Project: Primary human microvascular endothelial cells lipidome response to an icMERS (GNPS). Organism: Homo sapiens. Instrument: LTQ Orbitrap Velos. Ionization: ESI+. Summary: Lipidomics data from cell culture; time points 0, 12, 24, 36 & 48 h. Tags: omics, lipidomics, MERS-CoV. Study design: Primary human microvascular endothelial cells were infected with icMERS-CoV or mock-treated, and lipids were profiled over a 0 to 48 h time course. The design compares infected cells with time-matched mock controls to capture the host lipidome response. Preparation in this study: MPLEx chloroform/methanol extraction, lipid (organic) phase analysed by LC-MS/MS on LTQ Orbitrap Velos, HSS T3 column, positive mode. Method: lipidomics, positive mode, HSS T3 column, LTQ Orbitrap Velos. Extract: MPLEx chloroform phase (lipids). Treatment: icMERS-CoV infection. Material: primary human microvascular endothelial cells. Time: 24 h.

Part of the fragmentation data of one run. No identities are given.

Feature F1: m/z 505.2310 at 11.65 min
mz,intensity
105.0693,100
119.0486,11
140.1421,6
155.1293,4
227.1996,26
239.1606,16
346.7290,4
376.2573,5
393.2826,69
467.3458,10

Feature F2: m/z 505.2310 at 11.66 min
mz,intensity
227.2298,28
383.1162,14
393.3258,100
399.2437,16
447.3870,18
449.3041,15
467.4447,29
469.3740,16
487.3526,83
488.3820,20

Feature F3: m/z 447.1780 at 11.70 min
mz,intensity
141.1405,38
219.0554,28
233.0636,31
289.0548,49
341.1181,100
355.1058,23
429.3338,81
430.3979,80
438.2902,72
438.9284,32

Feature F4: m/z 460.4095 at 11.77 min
mz,intensity
140.1253,12
209.1581,1
227.2207,1
321.3044,29
347.3112,6
348.3149,100
349.4276,2
415.3609,1
442.3023,2
443.3029,3

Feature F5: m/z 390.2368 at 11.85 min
mz,intensity
223.1185,4
306.1831,100
307.1407,17
362.2524,5
372.2328,2

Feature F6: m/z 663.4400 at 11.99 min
mz,intensity
523.3821,1
551.3535,6
603.3895,57
607.3709,32
633.4167,1
646.3696,100
654.9408,4
655.5777,2

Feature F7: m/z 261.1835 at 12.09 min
mz,intensity
149.0908,22
163.1180,13
177.1237,28
187.1978,14
191.1249,84
203.0983,20
205.1172,25
233.1808,14
243.1568,100
261.1815,65

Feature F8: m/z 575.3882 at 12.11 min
mz,intensity
515.3877,24
528.0002,2
555.5748,2
557.8356,8
558.4468,100
559.4090,19
566.8652,3

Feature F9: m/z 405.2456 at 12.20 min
mz,intensity
135.0662,1
155.1175,1
169.1330,9
170.1409,39
219.1240,2
291.1933,11
303.1805,100
321.1911,9
349.0954,2
375.2503,55

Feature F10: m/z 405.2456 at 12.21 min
mz,intensity
169.1942,4
170.1456,16
303.2119,100
331.2685,2
349.1810,2
375.2595,84
387.3146,5

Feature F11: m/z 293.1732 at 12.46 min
mz,intensity
109.1084,85
127.0956,58
149.0658,53
167.1635,11
235.2625,10
237.1410,55
247.2084,10
257.1815,12
275.2631,100
293.1689,58

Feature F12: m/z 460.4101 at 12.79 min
mz,intensity
140.0981,11
227.2516,4
321.2764,28
347.3467,6
348.2940,100
349.2665,10
397.2618,3
404.2605,5
442.3376,8
443.3185,27

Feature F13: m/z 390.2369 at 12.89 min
mz,intensity
223.1019,4
306.2080,100
307.1483,18
362.2564,6
372.2988,1

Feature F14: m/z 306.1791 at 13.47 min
mz,intensity
91.0536,6
92.0570,3
212.2367,6
213.2402,12
214.2440,1
222.1232,10
223.1072,5
306.1803,100

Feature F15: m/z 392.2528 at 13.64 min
mz,intensity
222.1236,2
223.1257,3
224.1238,1
306.1801,23
307.1834,69
308.1857,100
309.1669,1
364.2517,1
373.2319,1
374.2421,4

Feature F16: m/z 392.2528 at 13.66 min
mz,intensity
224.1329,4
289.2097,6
290.1894,13
306.2607,24
307.2466,79
308.2149,88
309.1848,10
363.3442,4
364.2714,5
374.2960,100

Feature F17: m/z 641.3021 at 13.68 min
mz,intensity
267.2375,27
562.9043,25
583.3781,13
585.3206,13
596.5588,14
613.3807,52
623.4987,30
624.3820,53
632.9475,100
633.5763,20

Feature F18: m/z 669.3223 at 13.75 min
mz,intensity
340.0673,30
568.7394,28
569.5682,62
581.5164,18
606.2501,14
613.3809,40
624.6079,20
651.4993,68
652.4350,100
660.4943,43

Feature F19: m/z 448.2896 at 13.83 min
mz,intensity
227.2168,3
290.2807,2
341.2878,2
342.1972,2
390.2428,100
391.0944,2
403.2865,4
430.3648,5
431.2884,5
439.8936,40

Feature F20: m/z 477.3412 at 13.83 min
mz,intensity
95.0844,3
102.1271,100
109.1008,5
123.0802,3
123.1158,5
149.0603,3
364.2538,8
365.2614,4
389.3386,3
432.3200,8

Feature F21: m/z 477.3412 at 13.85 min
mz,intensity
365.3156,2
377.6646,3
390.2475,100
390.9177,2
417.4470,2
419.3119,4
432.2939,4
441.4068,2
459.3817,15
460.3647,5

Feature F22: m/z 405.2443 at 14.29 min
mz,intensity
135.0660,3
155.1176,4
169.1331,17
170.1410,73
219.1236,3
220.1073,2
291.1935,27
303.1806,100
321.1913,10
375.2505,63

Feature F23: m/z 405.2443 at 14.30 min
mz,intensity
155.1213,1
169.1323,5
170.1313,21
303.1818,100
303.8332,3
331.2958,2
375.2627,83
387.2824,5

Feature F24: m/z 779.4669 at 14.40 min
mz,intensity
679.6371,48
716.1830,19
717.8054,21
719.4343,29
743.4919,19
749.4468,20
761.5970,76
762.5700,100
763.4709,22
770.7262,45

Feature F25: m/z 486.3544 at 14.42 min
mz,intensity
315.2277,33
359.2713,9
360.2990,22
383.3765,7
399.2342,88
423.3702,19
441.3367,100
468.3946,15
469.3581,32
477.5409,8

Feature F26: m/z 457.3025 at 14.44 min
mz,intensity
197.1499,3
281.2547,3
383.2976,5
397.2646,5
399.2675,100
401.3305,5
412.2762,4
425.1821,3
439.3506,17
440.2789,12

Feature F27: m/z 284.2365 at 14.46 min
mz,intensity
121.1468,4
135.1506,7
228.2136,5
239.3041,5
248.3118,25
249.2205,4
253.2768,8
256.2761,36
266.2574,100
267.2622,20

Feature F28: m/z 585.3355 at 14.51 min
mz,intensity
159.0701,3
216.0891,50
298.1844,8
331.2095,5
371.2393,100
397.2235,3
416.3147,3
453.3018,5
538.3662,10
568.4881,3

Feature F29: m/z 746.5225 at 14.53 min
mz,intensity
227.1861,31
271.3011,1
359.3771,3
403.3060,1
503.3469,1
641.5589,1
685.5573,2
728.9709,11
729.5859,100
738.1420,2

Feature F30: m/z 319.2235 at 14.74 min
mz,intensity
135.0792,9
137.1241,36
149.0588,22
179.1308,19
197.1425,96
207.0434,18
261.2183,9
263.1172,75
301.2368,100
319.2248,24

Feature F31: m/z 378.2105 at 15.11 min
mz,intensity
123.0814,10
228.2023,12
304.3182,17
315.0138,10
320.3192,12
333.2840,19
336.3528,11
346.3122,22
360.3363,100
361.3058,33

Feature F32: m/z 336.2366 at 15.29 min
mz,intensity
198.2354,4
226.2572,4
240.2419,4
252.2228,4
266.3058,4
280.3480,5
291.3492,4
301.3291,36
318.3516,18
319.3549,100

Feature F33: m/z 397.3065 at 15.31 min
mz,intensity
149.0284,4
271.1750,100
275.1668,12
291.2202,4
337.2539,7
341.2231,4
351.3282,12
355.2632,28
379.2859,45
380.2489,4

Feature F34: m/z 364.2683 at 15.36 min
mz,intensity
123.1584,14
144.0585,11
248.1914,12
263.2186,15
304.2497,11
306.3229,10
308.1877,15
319.1597,100
346.2501,99
347.1669,43

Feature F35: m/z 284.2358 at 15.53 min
mz,intensity
99.0689,5
164.1943,5
166.0953,4
228.2449,5
242.2669,6
248.2930,31
253.2938,5
256.2748,15
266.2339,100
267.2179,12

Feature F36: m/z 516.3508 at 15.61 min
mz,intensity
277.2964,7
359.2066,56
373.0919,5
377.3627,9
387.1322,5
404.3467,12
470.4817,5
471.3597,100
498.4042,13
499.3545,67

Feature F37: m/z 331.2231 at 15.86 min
mz,intensity
149.1065,7
209.1279,4
229.1792,3
233.1839,3
247.1167,4
261.1951,100
275.1355,4
285.3030,4
303.3603,9
313.2860,16

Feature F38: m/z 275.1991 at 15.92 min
mz,intensity
107.1483,16
135.1665,15
149.1474,28
163.1361,18
177.1628,29
191.1488,100
205.1283,48
217.2527,12
219.1950,49
257.1914,95

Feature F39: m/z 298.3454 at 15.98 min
mz,intensity
239.2651,6
242.2462,4
245.2704,6
252.2116,3
253.2412,6
262.2256,9
263.2137,23
270.2785,54
280.2595,100
281.2371,59

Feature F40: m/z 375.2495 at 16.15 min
mz,intensity
217.1606,4
259.1578,28
274.1913,67
290.3116,4
291.2225,100
292.1724,7
317.2499,17
318.1974,19
331.2397,6
357.2938,11

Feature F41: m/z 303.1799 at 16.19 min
mz,intensity
135.1068,7
149.1085,8
190.7847,32
201.1603,5
219.1366,15
220.0780,7
246.8622,100
257.1640,8
275.2529,4
285.2220,39

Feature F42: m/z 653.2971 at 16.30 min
mz,intensity
369.1874,4
523.2844,2
541.1860,16
542.3853,2
546.9540,6
579.2604,7
597.2573,100
598.3078,13
607.2242,2
635.3328,19

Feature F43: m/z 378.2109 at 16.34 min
mz,intensity
113.1132,10
193.2239,10
228.2869,13
304.2485,11
315.3452,9
332.3578,16
333.3982,30
350.4034,11
360.3207,100
361.2303,46

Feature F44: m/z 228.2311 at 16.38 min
mz,intensity
56.9788,2
105.1342,3
133.1088,5
170.1719,10
175.1878,30
186.1313,3
192.1609,13
193.1411,90
210.1141,35
211.1508,100

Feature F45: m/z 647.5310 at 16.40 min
mz,intensity
396.2907,4
508.4240,51
509.4767,4
526.4507,7
535.4125,77
536.4111,6
600.5405,24
629.5162,10
630.5537,4
647.5380,100

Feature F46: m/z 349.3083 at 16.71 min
mz,intensity
95.0849,19
97.0642,14
97.1005,15
109.1007,45
123.1163,34
125.0956,18
137.1321,18
149.1320,21
151.1475,23
349.3045,100

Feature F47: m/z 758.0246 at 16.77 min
mz,intensity
255.2962,40
339.9606,82
429.0746,23
503.1771,37
646.5507,35
713.6485,29
722.6712,56
739.6844,25
740.6396,100
741.7114,28

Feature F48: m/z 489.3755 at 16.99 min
mz,intensity
105.0766,7
119.0015,6
293.0493,19
335.2609,6
369.1711,16
377.2041,100
383.1523,23
433.2179,7
471.3685,19
472.3403,14

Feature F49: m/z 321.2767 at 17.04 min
mz,intensity
123.0947,12
149.1694,10
209.1376,36
219.2255,10
263.2514,12
265.1575,11
275.2629,11
285.2409,13
303.2867,100
304.2365,10

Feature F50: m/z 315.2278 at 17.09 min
mz,intensity
117.0750,50
149.1427,24
193.1263,16
203.2182,14
231.2141,20
233.2094,14
245.1961,18
259.2918,33
297.2561,100
298.3221,21

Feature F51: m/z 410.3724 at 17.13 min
mz,intensity
250.1834,13
289.2043,11
350.3329,72
352.3877,31
364.4338,11
365.3601,20
369.1013,19
392.3665,100
393.2849,65
410.3733,59

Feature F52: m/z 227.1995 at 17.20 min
mz,intensity
121.1375,9
133.0936,17
139.1081,7
165.0993,71
169.1195,66
181.2348,13
191.1697,60
199.1955,7
209.1667,100
210.1815,12

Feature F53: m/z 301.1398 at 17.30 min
mz,intensity
149.0656,23
175.1746,14
189.1788,14
217.1244,100
240.2806,15
243.1815,14
245.1638,33
245.8071,10
255.3084,9
283.2670,69

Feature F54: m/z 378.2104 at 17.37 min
mz,intensity
99.0798,11
113.0680,11
115.0113,9
252.2574,9
304.2496,9
332.3417,12
333.3416,15
343.2221,12
360.2513,100
361.1588,34

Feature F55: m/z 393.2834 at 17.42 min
mz,intensity
263.1543,2
271.2786,3
309.3040,2
335.3482,2
337.1955,3
347.4253,3
348.4075,2
357.3319,4
375.3693,49
376.3115,100

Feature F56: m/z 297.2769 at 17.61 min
mz,intensity
95.1167,8
163.1814,5
165.2120,11
177.2087,9
233.2691,9
241.2277,12
251.2857,12
261.2501,38
279.2473,100
280.3132,7

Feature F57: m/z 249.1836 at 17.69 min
mz,intensity
109.1387,15
123.1588,15
135.0839,18
151.0883,17
165.1514,28
175.1491,22
179.1122,28
193.2380,27
231.1649,100
249.1797,50

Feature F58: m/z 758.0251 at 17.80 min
mz,intensity
255.2225,22
281.2849,27
339.9144,55
645.5833,13
646.5142,27
713.6010,12
722.5986,23
740.0124,47
740.7070,100
741.6417,24

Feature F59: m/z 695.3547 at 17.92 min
mz,intensity
281.2244,16
283.2331,13
309.3405,10
633.3975,10
637.3585,25
639.3897,11
677.7718,75
678.5716,38
686.4160,94
687.0549,100

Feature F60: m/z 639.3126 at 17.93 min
mz,intensity
369.1812,30
394.0884,7
395.0905,6
433.1526,7
526.1821,13
527.1852,31
582.2437,20
583.2474,100
611.3240,27
639.3122,25

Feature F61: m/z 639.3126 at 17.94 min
mz,intensity
369.2506,4
433.1781,1
526.1337,2
527.2574,3
581.4015,2
582.4045,22
583.3215,100
611.4094,42
621.4178,2
622.4979,3

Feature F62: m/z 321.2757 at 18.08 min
mz,intensity
123.0841,8
151.1742,7
209.1342,66
223.2412,8
237.1495,9
263.2658,11
265.1078,11
285.3127,9
303.2603,75
321.2731,100

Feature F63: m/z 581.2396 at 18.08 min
mz,intensity
147.1167,5
189.1636,1
239.0464,6
295.1089,3
337.0230,27
393.0856,43
469.1168,23
525.1791,99
526.1827,4
581.2413,100

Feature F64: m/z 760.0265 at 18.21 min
mz,intensity
227.2628,17
309.2952,38
339.9142,15
647.5291,15
675.3232,17
725.5261,18
730.1516,85
742.6201,24
743.5809,100
752.1074,92

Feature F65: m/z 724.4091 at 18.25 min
mz,intensity
171.1568,22
371.1340,22
637.4510,25
638.5124,32
661.4915,25
689.5711,73
695.0481,27
706.6754,58
707.5679,100
716.0244,54

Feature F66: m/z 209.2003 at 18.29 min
mz,intensity
121.1060,6
135.1293,6
139.1404,7
149.0265,61
151.1659,6
153.1550,7
163.1431,6
167.1559,28
181.2144,4
191.1279,100

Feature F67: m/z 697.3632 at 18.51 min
mz,intensity
323.2936,24
565.3739,18
568.9972,8
591.0444,81
592.2096,7
637.3781,38
638.4677,7
639.3630,100
679.6815,22
680.4283,49

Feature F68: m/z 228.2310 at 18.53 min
mz,intensity
60.0468,2
95.1166,2
119.0990,3
155.1091,2
169.1153,3
170.1813,2
182.2037,2
192.2124,7
193.1851,78
211.1717,100

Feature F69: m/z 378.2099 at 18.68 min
mz,intensity
115.1298,12
248.1501,12
292.3576,11
318.2719,15
322.2606,12
333.3878,26
343.2744,9
350.2727,18
360.2804,100
361.3329,64

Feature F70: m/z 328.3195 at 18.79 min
mz,intensity
251.0338,2
253.0829,6
271.2603,3
272.1692,4
273.2785,2
283.1952,4
300.3516,6
310.3330,100
311.2500,26
328.3229,72

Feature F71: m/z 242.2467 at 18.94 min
mz,intensity
125.0794,5
143.1886,5
172.2244,7
187.2130,8
189.2161,16
200.2526,21
201.1662,7
206.2254,17
224.2747,100
225.1682,73

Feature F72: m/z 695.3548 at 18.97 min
mz,intensity
171.1570,4
227.2523,5
309.2675,6
635.6194,4
637.3937,7
639.4868,5
665.1597,5
677.6716,21
678.5971,12
686.7031,100

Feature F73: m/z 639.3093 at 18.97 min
mz,intensity
369.1815,12
393.0855,4
394.0885,8
395.0905,7
526.1824,13
527.1852,30
582.2443,21
583.2474,100
611.3245,10
639.3125,20

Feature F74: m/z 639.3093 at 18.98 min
mz,intensity
369.2101,2
526.2263,1
527.2025,3
581.4814,2
582.3356,21
583.2460,100
611.3438,18
621.3373,1

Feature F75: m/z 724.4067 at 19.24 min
mz,intensity
283.2444,28
637.2393,44
638.4180,39
661.4926,46
664.3220,27
666.5381,27
689.2853,56
706.5410,63
707.5212,100
715.9979,36

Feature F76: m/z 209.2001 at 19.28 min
mz,intensity
121.1298,3
123.1075,3
135.0907,3
139.1833,9
149.0430,70
151.1927,6
153.1002,6
165.1677,3
167.0204,50
191.0851,100

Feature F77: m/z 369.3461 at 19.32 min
mz,intensity
135.1230,7
149.0556,12
163.1302,8
191.1229,7
247.1424,100
309.2998,10
313.1662,26
327.2394,6
333.3112,7
351.3020,46

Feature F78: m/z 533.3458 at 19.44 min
mz,intensity
255.1906,26
392.3526,47
421.2803,57
473.3968,23
475.3248,23
477.3022,21
488.4633,19
515.3616,100
516.3666,41
524.8284,32

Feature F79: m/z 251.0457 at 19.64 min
mz,intensity
125.1560,8
137.1285,7
149.1906,11
167.1644,18
181.1583,7
191.1794,9
193.2453,8
195.1847,5
209.0878,7
233.2170,100

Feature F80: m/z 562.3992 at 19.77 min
mz,intensity
231.2231,4
283.3239,16
432.3535,4
475.4077,5
476.3148,8
499.4103,5
532.4727,4
544.3336,19
545.4370,14
553.9697,100

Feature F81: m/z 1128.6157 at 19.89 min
mz,intensity
520.2537,91
687.6088,93
728.6435,50
865.3942,57
973.5238,61
1009.5159,77
1073.7932,88
1078.4653,69
1093.6139,77
1110.5842,100

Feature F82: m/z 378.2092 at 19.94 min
mz,intensity
109.1007,71
238.1429,59
325.0241,52
360.2988,100

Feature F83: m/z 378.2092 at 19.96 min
mz,intensity
99.0255,8
123.0215,10
195.2272,15
322.3026,9
332.2531,13
333.3557,25
343.3583,17
346.3289,10
360.2731,100
361.2855,75

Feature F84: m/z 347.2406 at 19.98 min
mz,intensity
109.1439,12
149.1455,15
165.2096,15
189.2069,22
193.0764,13
207.1599,23
225.1907,39
235.1544,16
291.1786,38
329.2478,100

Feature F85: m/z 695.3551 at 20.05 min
mz,intensity
227.2043,4
283.3469,9
307.2459,4
590.0153,3
637.3889,4
639.1751,4
664.6857,4
677.9103,29
678.6328,22
686.5643,100

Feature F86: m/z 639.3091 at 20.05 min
mz,intensity
369.1813,14
393.0852,4
394.0884,7
395.0903,6
526.1823,13
527.1849,30
582.2440,21
583.2472,100
611.3242,11
639.3121,19

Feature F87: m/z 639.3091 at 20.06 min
mz,intensity
369.2057,2
526.2454,1
527.3270,3
581.5155,2
582.5390,29
583.3059,100
584.0603,3
611.3891,22
621.3352,1

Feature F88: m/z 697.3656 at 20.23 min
mz,intensity
305.2668,4
340.1141,4
610.4547,14
637.4191,14
638.4213,7
639.4049,100
641.2537,3
679.4497,15
680.4534,25
685.6235,4

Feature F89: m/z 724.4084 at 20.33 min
mz,intensity
309.3453,35
638.3640,33
661.4358,40
663.0391,20
665.6121,25
666.4730,26
688.8266,26
706.5085,64
707.5029,100
715.8904,77

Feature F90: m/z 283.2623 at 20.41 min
mz,intensity
95.0839,7
123.1325,9
149.1293,6
151.0955,6
163.1896,7
177.1706,5
227.1971,7
247.2436,34
265.2464,100
283.2600,53

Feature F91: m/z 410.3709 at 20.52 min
mz,intensity
289.3115,8
336.4049,6
350.3834,7
352.3276,33
354.2680,7
365.4272,12
369.0599,22
374.3258,12
392.3068,100
393.3141,34

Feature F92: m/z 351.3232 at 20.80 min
mz,intensity
109.1267,11
127.1312,13
149.1964,6
191.1461,10
239.2187,70
293.2947,11
295.1752,12
315.3520,14
333.3257,100
334.2865,8

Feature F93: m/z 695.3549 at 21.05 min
mz,intensity
171.0717,5
283.2913,6
308.3378,6
309.3105,6
637.3476,14
639.2274,5
677.6648,26
678.5164,40
686.4313,100
687.1057,53

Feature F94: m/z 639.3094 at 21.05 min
mz,intensity
369.1815,14
393.0855,4
394.0886,8
395.0907,6
526.1828,13
527.1853,31
582.2443,20
583.2474,100
611.3248,12
639.3116,19

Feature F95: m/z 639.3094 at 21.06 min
mz,intensity
369.2029,2
526.2174,1
527.2009,3
581.4506,2
582.3705,21
583.2386,100
594.4124,2
611.3457,20
621.3204,1

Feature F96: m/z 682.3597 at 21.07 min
mz,intensity
295.2625,2
393.0842,4
525.1793,16
581.2407,100
637.3036,53

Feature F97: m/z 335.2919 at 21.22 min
mz,intensity
123.1594,8
151.1559,7
209.2323,7
223.2288,6
251.2737,7
279.3483,8
299.2697,15
301.2665,6
317.2617,89
335.2871,100

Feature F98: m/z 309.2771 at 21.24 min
mz,intensity
97.0808,6
111.1318,7
123.1115,11
151.0996,13
207.1656,8
251.2241,26
253.0316,9
273.2371,25
277.2543,8
291.2382,100

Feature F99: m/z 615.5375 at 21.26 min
mz,intensity
140.1589,4
460.4754,6
461.4433,4
475.4413,11
476.4536,36
477.5085,4
502.5043,49
503.4668,100
504.4693,11
606.8315,3

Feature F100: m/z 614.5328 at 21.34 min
mz,intensity
140.1456,4
363.3110,2
460.4416,11
475.4386,30
501.5262,9
502.4640,100
503.1942,3
542.5518,2
597.4704,2
599.5977,3
